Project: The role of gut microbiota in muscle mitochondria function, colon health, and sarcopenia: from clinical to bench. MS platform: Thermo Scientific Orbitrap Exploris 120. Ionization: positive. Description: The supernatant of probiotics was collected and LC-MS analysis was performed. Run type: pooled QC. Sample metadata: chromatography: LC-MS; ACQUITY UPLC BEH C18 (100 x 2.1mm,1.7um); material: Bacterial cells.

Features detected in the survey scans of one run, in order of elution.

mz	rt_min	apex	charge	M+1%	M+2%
999.3	0.27	3.2e6	1	80	-
86.5	0.27	8.1e5	-	-	-
297.1	0.28	5.1e6	-	-	-
537.1	0.28	4.7e6	-	-	-
536.2	0.28	3.4e6	-	-	-
519.2	0.28	3.2e6	-	-	-
520.1	0.28	1.8e6	-	-	-
593.0	0.28	1.7e6	-	-	-
1016.8	0.28	1.2e6	-	-	-
357.1	0.28	1.0e6	-	-	-
1074.3	0.28	6.6e5	-	-	-
300.1	0.28	5.8e5	-	-	-
1132.8	0.30	6.7e6	1	60	-
627.5	0.30	6.6e6	-	-	-
1088.8	0.30	4.8e6	-	-	-
614.5	0.30	3.7e6	-	-	-
538.2	0.30	2.8e6	-	-	-
1104.8	0.30	1.9e6	1	60	-
1106.8	0.30	1.7e6	-	-	-
267.2	0.30	1.7e6	-	-	-
1148.8	0.30	1.6e6	-	-	-
650.0	0.31	6.7e6	-	-	-
658.5	0.31	6.7e6	-	-	-
716.0	0.31	6.4e6	-	-	-
636.5	0.31	6.3e6	-	-	-
680.5	0.31	6.1e6	1	41	-
1048.8	0.31	5.8e6	-	-	-
226.2	0.31	4.0e6	-	-	-
615.0	0.31	2.4e6	-	-	-
1178.9	0.31	2.1e6	-	-	-
492.4	0.31	1.3e6	-	-	-
294.2	0.31	1.2e6	-	-	-
71.3	0.31	1.1e6	-	-	-
336.3	0.31	6.2e5	-	-	-
773.6	0.32	6.7e6	-	-	-
694.9	0.32	5.8e6	-	-	-
774.0	0.32	4.4e6	-	-	-
680.9	0.32	3.9e6	-	-	-
644.5	0.32	3.4e6	-	-	-
211.1	0.32	2.8e6	-	-	-
599.9	0.33	5.1e6	-	-	-
539.3	0.33	4.9e6	-	-	-
767.9	0.33	4.6e6	-	-	-
606.4	0.33	4.4e6	1	62	-
724.5	0.33	4.2e6	-	-	-
886.6	0.33	4.1e6	-	-	-
1062.7	0.33	4.1e6	-	-	-
746.5	0.33	4.0e6	-	-	-
744.5	0.33	3.8e6	-	-	-
552.4	0.33	3.7e6	-	-	-
760.0	0.33	3.7e6	-	-	-
309.3	0.33	3.1e6	-	-	-
798.5	0.33	2.8e6	-	-	-
951.7	0.33	2.5e6	-	-	-
778.5	0.33	1.9e6	-	-	-
972.7	0.33	1.9e6	-	-	-
1090.7	0.34	6.8e6	1	70	-
807.2	0.34	6.7e6	-	-	-
968.2	0.34	6.5e6	-	-	-
901.6	0.34	6.3e6	-	-	-
979.7	0.34	5.8e6	-	-	-
935.6	0.34	5.3e6	-	-	-
856.6	0.34	5.3e6	-	-	-
857.1	0.34	5.2e6	-	-	-
813.0	0.34	5.1e6	-	-	-
748.9	0.34	5.0e6	-	-	-
1032.7	0.34	5.0e6	-	-	-
1018.7	0.34	4.9e6	-	-	-
974.7	0.34	4.8e6	-	-	-
975.7	0.34	4.8e6	-	-	-
932.6	0.34	4.8e6	-	-	-
747.5	0.34	4.8e6	-	-	-
902.1	0.34	4.6e6	-	-	-
887.6	0.34	4.5e6	1	47	-
843.5	0.34	4.5e6	-	-	-
930.6	0.34	4.5e6	-	-	-
700.5	0.34	4.5e6	-	-	-
715.1	0.34	4.2e6	-	-	-
1113.3	0.34	4.2e6	-	-	-
803.5	0.34	4.2e6	-	-	-
952.7	0.34	4.1e6	-	-	-
954.2	0.34	4.1e6	-	-	-
725.5	0.34	3.9e6	-	-	-
1089.8	0.34	3.8e6	-	-	-
635.9	0.34	3.5e6	-	-	-
763.9	0.34	3.5e6	-	-	-
747.0	0.34	3.5e6	-	-	-
768.5	0.34	3.3e6	-	-	-
1134.8	0.34	3.1e6	1	81	-
710.2	0.34	2.9e6	-	-	-
711.5	0.34	2.8e6	-	-	-
744.9	0.34	2.8e6	-	-	-
744.2	0.34	2.7e6	-	-	-
583.4	0.34	2.5e6	-	-	-
679.9	0.34	2.5e6	-	-	-
835.9	0.34	2.4e6	-	-	-
94.3	0.34	2.4e6	-	-	-
797.1	0.34	2.2e6	-	-	-
807.5	0.34	2.1e6	-	-	-
87.0	0.34	2.0e6	-	-	-
887.1	0.34	2.0e6	-	-	-
504.4	0.34	1.8e6	-	-	-
1091.2	0.35	6.7e6	1	60	-
704.8	0.35	5.0e6	-	-	-
724.8	0.35	4.2e6	-	-	-
1112.8	0.35	3.9e6	1	99	-
1135.3	0.35	3.6e6	-	-	-
759.5	0.35	2.8e6	-	-	-
995.7	0.35	1.9e6	-	-	-
1063.2	0.35	1.8e6	-	-	-
81.9	0.35	9.4e5	-	-	-
1128.8	0.37	1.3e6	-	-	-
1085.3	0.38	1.4e6	-	-	-
1009.7	0.38	1.3e6	-	-	-
423.8	0.38	1.1e6	-	-	-
1022.7	0.38	6.4e5	-	-	-
487.8	0.39	2.6e6	-	-	-
445.3	0.39	2.1e6	-	-	-
401.8	0.39	2.0e6	-	-	-
422.3	0.39	1.6e6	-	-	-
379.7	0.39	1.3e6	-	-	-
1076.3	0.39	1.3e6	-	-	-
132.1	0.39	1.2e6	-	-	-
1028.2	0.39	1.2e6	-	-	-
368.7	0.39	1.2e6	-	-	-
72.0	0.39	1.1e6	-	-	-
473.3	0.39	9.9e5	-	-	-
76.9	0.39	9.3e5	-	-	-
1028.7	0.39	8.1e5	-	-	-
370.7	0.39	7.6e5	-	-	-
1072.8	0.39	6.3e5	-	-	-
1023.2	0.39	5.8e5	-	-	-
400.2	0.41	1.7e6	-	-	-
390.7	0.41	1.6e6	-	-	-
355.2	0.41	1.0e6	-	-	-
1042.8	0.42	1.3e6	-	-	-
984.7	0.42	9.2e5	-	-	-
171.1	0.43	2.6e6	-	-	-
156.1	0.43	1.6e6	-	-	-
804.6	0.44	7.0e6	1	55	-
1099.3	0.44	5.1e6	-	-	-
1076.8	0.44	4.5e6	-	-	-
1098.8	0.44	3.7e6	1	75	-
1085.8	0.44	3.2e6	1	51	-
104.1	0.44	3.0e6	-	-	-
165.1	0.44	2.7e6	-	-	-
910.1	0.45	6.9e6	-	-	-
806.6	0.45	6.6e6	-	-	-
834.6	0.45	6.6e6	-	-	-
858.1	0.45	6.3e6	-	-	-
139.1	0.45	6.1e6	-	-	-
812.6	0.45	6.1e6	1	79	-
869.6	0.45	6.0e6	-	-	-
791.6	0.45	5.8e6	-	-	-
788.6	0.45	5.7e6	-	-	-
857.1	0.45	5.3e6	-	-	-
1002.2	0.45	5.2e6	-	-	-
782.6	0.45	5.2e6	-	-	-
767.9	0.45	5.2e6	-	-	-
797.6	0.45	4.8e6	-	-	-
782.9	0.45	4.7e6	-	-	-
1088.7	0.45	4.6e6	-	-	-
841.3	0.45	4.6e6	-	-	-
864.6	0.45	4.4e6	-	-	-
827.2	0.45	4.3e6	1	72	-
817.9	0.45	4.3e6	-	-	-
803.6	0.45	4.2e6	-	-	-
803.2	0.45	4.2e6	1	41	-
783.2	0.45	4.1e6	-	-	-
1121.3	0.45	4.0e6	1	49	-
805.9	0.45	3.9e6	-	-	-
847.4	0.45	3.9e6	-	-	-
788.9	0.45	3.9e6	-	-	-
818.2	0.45	3.9e6	-	-	-
820.9	0.45	3.9e6	-	-	-
820.6	0.45	3.8e6	-	-	-
774.2	0.45	3.8e6	-	-	-
797.9	0.45	3.6e6	-	-	-
773.9	0.45	3.5e6	-	-	-
886.6	0.45	3.5e6	-	-	-
808.6	0.45	3.5e6	-	-	-
774.6	0.45	3.4e6	-	-	-
797.2	0.45	3.4e6	-	-	-
817.6	0.45	3.3e6	-	-	-
803.9	0.45	3.3e6	-	-	-
1064.3	0.45	3.2e6	-	-	-
943.6	0.45	3.2e6	-	-	-
1063.7	0.45	3.1e6	1	67	-
789.2	0.45	3.1e6	-	-	-
1143.3	0.45	3.0e6	-	-	-
199.1	0.45	2.9e6	-	-	-
1165.3	0.45	2.9e6	-	-	-
1120.8	0.45	2.7e6	1	87	-
802.6	0.45	2.6e6	-	-	-
832.3	0.45	2.6e6	-	-	-
885.6	0.45	2.6e6	-	-	-
848.0	0.45	2.6e6	-	-	-
1112.3	0.45	2.5e6	-	-	-
1086.3	0.45	2.5e6	-	-	-
759.2	0.45	2.4e6	-	-	-
1129.8	0.45	2.3e6	-	-	-
802.9	0.45	2.0e6	-	-	-
1142.8	0.45	1.7e6	1	112	-
954.2	0.46	6.5e6	1	25	-
660.1	0.46	6.4e6	-	-	-
932.1	0.46	5.7e6	-	-	-
908.6	0.46	5.1e6	-	-	-
930.6	0.46	5.1e6	-	-	-
841.6	0.46	4.9e6	1	72	-
812.2	0.46	4.7e6	1	54	-
660.5	0.46	4.6e6	-	-	-
680.8	0.46	4.6e6	-	-	-
826.9	0.46	4.5e6	1	69	-
811.9	0.46	4.2e6	1	60	-
887.1	0.46	4.2e6	-	-	-
940.6	0.46	3.5e6	-	-	-
841.9	0.46	3.3e6	-	-	-
865.0	0.46	3.2e6	-	-	-
818.6	0.46	2.9e6	-	-	-
973.7	0.46	2.8e6	-	-	-
995.7	0.46	2.7e6	-	-	-
929.6	0.46	2.5e6	-	-	-
831.9	0.46	2.5e6	-	-	-
788.2	0.46	2.4e6	-	-	-
1107.8	0.46	2.3e6	-	-	-
703.5	0.47	6.9e6	-	-	-
1032.7	0.47	6.8e6	-	-	-
975.7	0.47	6.6e6	1	72	-
1046.2	0.47	6.4e6	-	-	-
1023.7	0.47	6.4e6	-	-	-
695.5	0.47	6.4e6	-	-	-
997.7	0.47	6.4e6	1	48	-
708.0	0.47	6.0e6	-	-	-
680.5	0.47	5.8e6	-	-	-
998.2	0.47	5.7e6	-	-	-
976.2	0.47	5.7e6	1	59	-
694.8	0.47	5.6e6	-	-	-
1045.7	0.47	5.3e6	-	-	-
974.7	0.47	5.2e6	-	-	-
952.7	0.47	4.7e6	-	-	-
824.5	0.47	4.6e6	-	-	-
975.2	0.47	4.4e6	-	-	-
997.2	0.47	4.2e6	-	-	-
953.2	0.47	4.2e6	-	-	-
688.5	0.47	4.0e6	-	-	-
996.7	0.47	3.9e6	-	-	-
983.7	0.47	3.9e6	-	-	-
1018.7	0.47	3.6e6	-	-	-
962.2	0.47	3.3e6	-	-	-
1068.2	0.47	3.1e6	-	-	-
855.9	0.47	2.8e6	-	-	-
832.6	0.47	2.6e6	-	-	-
685.8	0.47	2.5e6	-	-	-
1040.2	0.47	1.7e6	-	-	-
885.3	0.47	1.4e6	-	-	-
1133.8	0.47	1.3e6	-	-	-
732.8	0.48	6.9e6	-	-	-
1113.8	0.48	6.6e6	-	-	-
709.2	0.48	6.2e6	-	-	-
718.2	0.48	6.1e6	-	-	-
1112.8	0.48	5.9e6	-	-	-
732.5	0.48	5.8e6	-	-	-
1054.7	0.48	5.7e6	-	-	-
1055.2	0.48	5.6e6	1	70	-
1019.7	0.48	5.4e6	1	44	-
717.8	0.48	5.3e6	-	-	-
700.5	0.48	5.3e6	-	-	-
1020.2	0.48	5.2e6	-	-	-
715.2	0.48	4.6e6	-	-	-
1077.3	0.48	4.3e6	1	87	-
1077.7	0.48	4.2e6	-	-	-
729.5	0.48	4.2e6	1	73	-
695.8	0.48	4.1e6	-	-	-
700.8	0.48	3.9e6	-	-	-
1019.2	0.48	3.9e6	-	-	-
1067.7	0.48	3.8e6	-	-	-
806.2	0.48	3.6e6	-	-	-
1041.7	0.48	3.5e6	-	-	-
1090.3	0.48	3.5e6	-	-	-
798.2	0.48	3.4e6	-	-	-
842.3	0.48	3.1e6	-	-	-
856.3	0.48	2.9e6	-	-	-
1041.2	0.48	2.6e6	-	-	-
1100.3	0.48	2.5e6	-	-	-
1039.7	0.48	2.4e6	1	95	-
871.3	0.48	2.2e6	-	-	-
1053.7	0.48	1.5e6	-	-	-
1134.3	0.48	1.5e6	-	-	-
747.2	0.49	6.6e6	-	-	-
725.2	0.49	6.0e6	-	-	-
1042.2	0.49	3.2e6	-	-	-
835.3	0.49	3.0e6	-	-	-
715.8	0.49	2.0e6	-	-	-
747.5	0.50	5.4e6	-	-	-
714.8	0.50	2.5e6	-	-	-
743.2	0.50	1.5e6	-	-	-
821.6	0.52	6.9e6	-	-	-
753.5	0.52	6.8e6	1	60	-
151.1	0.52	6.7e6	-	-	-
768.2	0.52	6.6e6	1	40	-
835.9	0.52	6.4e6	1	54	-
628.4	0.52	6.3e6	-	-	-
754.2	0.52	6.3e6	-	-	-
421.8	0.52	6.1e6	-	-	-
753.2	0.52	6.1e6	-	-	-
836.6	0.52	6.0e6	-	-	-
821.9	0.52	5.7e6	-	-	-
850.6	0.52	5.4e6	-	-	-
443.8	0.52	5.1e6	-	-	-
729.8	0.52	4.8e6	-	-	-
762.2	0.52	4.7e6	-	-	-
744.5	0.52	4.7e6	1	44	-
628.9	0.52	4.4e6	-	-	-
730.2	0.52	4.3e6	-	-	-
401.3	0.52	4.3e6	-	-	-
423.3	0.52	4.3e6	-	-	-
465.8	0.52	4.2e6	-	-	-
761.8	0.52	4.2e6	-	-	-
744.8	0.52	3.9e6	-	-	-
812.9	0.52	3.6e6	-	-	-
744.2	0.52	3.5e6	-	-	-
162.1	0.52	3.2e6	-	-	-
228.2	0.52	2.9e6	-	-	-
743.8	0.52	2.8e6	-	-	-
729.2	0.52	2.8e6	-	-	-
850.3	0.52	2.5e6	-	-	-
83.1	0.52	2.5e6	-	-	-
401.8	0.52	2.3e6	-	-	-
89.1	0.52	2.2e6	-	-	-
720.5	0.52	2.1e6	-	-	-
636.4	0.52	2.0e6	-	-	-
168.1	0.52	1.8e6	-	-	-
757.8	0.52	1.8e6	-	-	-
767.5	0.52	1.5e6	-	-	-
400.2	0.52	1.5e6	-	-	-
798.9	0.52	1.5e6	-	-	-
758.2	0.52	1.4e6	-	-	-
1122.8	0.52	1.4e6	-	-	-
1144.3	0.52	1.3e6	-	-	-
637.9	0.52	9.2e5	-	-	-
256.2	0.53	6.0e6	-	-	-
850.9	0.53	5.9e6	-	-	-
851.3	0.53	4.6e6	-	-	-
768.9	0.53	4.0e6	-	-	-
866.0	0.53	3.6e6	-	-	-
865.3	0.53	3.4e6	1	52	-
1134.8	0.53	3.4e6	-	-	-
776.9	0.53	3.3e6	-	-	-
880.3	0.53	3.2e6	-	-	-
671.5	0.53	1.9e6	-	-	-
895.0	0.53	1.9e6	-	-	-
637.4	0.53	1.8e6	-	-	-
423.8	0.53	1.8e6	-	-	-
857.3	0.53	1.5e6	-	-	-
466.3	0.53	1.2e6	-	-	-
869.5	0.53	1.1e6	-	-	-
125.1	0.54	3.6e6	-	-	-
1179.3	0.54	2.4e6	1	46	-
108.0	0.55	5.9e6	-	-	-
1135.3	0.55	4.7e6	1	40	-
1144.8	0.55	1.3e6	-	-	-
305.2	0.56	6.6e6	-	-	-
807.6	0.56	3.0e6	-	-	-
323.2	0.56	2.2e6	-	-	-
183.1	0.56	1.9e6	-	-	-
155.1	0.56	1.8e6	-	-	-
658.9	0.56	1.5e6	-	-	-
704.2	0.56	1.1e6	-	-	-
787.9	0.56	8.8e5	-	-	-
1106.7	0.56	7.4e5	-	-	-
367.2	0.57	4.8e6	-	-	-
384.2	0.57	4.4e6	-	-	-
783.2	0.57	3.8e6	-	-	-
1135.8	0.57	3.6e6	-	-	-
1157.3	0.57	3.3e6	-	-	-
1156.8	0.57	3.3e6	1	67	-
1178.8	0.57	2.3e6	1	95	-
645.4	0.57	2.1e6	-	-	-
895.3	0.57	1.9e6	-	-	-
1100.8	0.57	1.9e6	-	-	-
758.5	0.57	1.8e6	-	-	-
201.1	0.57	1.5e6	-	-	-
77.2	0.57	1.3e6	-	-	-
165.1	0.57	1.1e6	-	-	-
154.1	0.57	1.1e6	-	-	-
321.2	0.57	1.0e6	-	-	-
236.1	0.57	9.6e5	-	-	-
1070.8	0.57	9.6e5	-	-	-
490.3	0.57	8.5e5	-	-	-
545.3	0.57	8.2e5	-	-	-
1107.3	0.57	7.7e5	-	-	-
703.5	0.58	6.2e6	-	-	-
807.2	0.58	5.7e6	-	-	-
372.3	0.58	5.5e6	-	-	-
704.0	0.58	5.2e6	-	-	-
681.5	0.58	4.4e6	1	26	-
349.2	0.58	4.1e6	-	-	-
682.0	0.58	2.7e6	-	-	-
456.3	0.58	2.7e6	-	-	-
1003.2	0.58	2.6e6	-	-	-
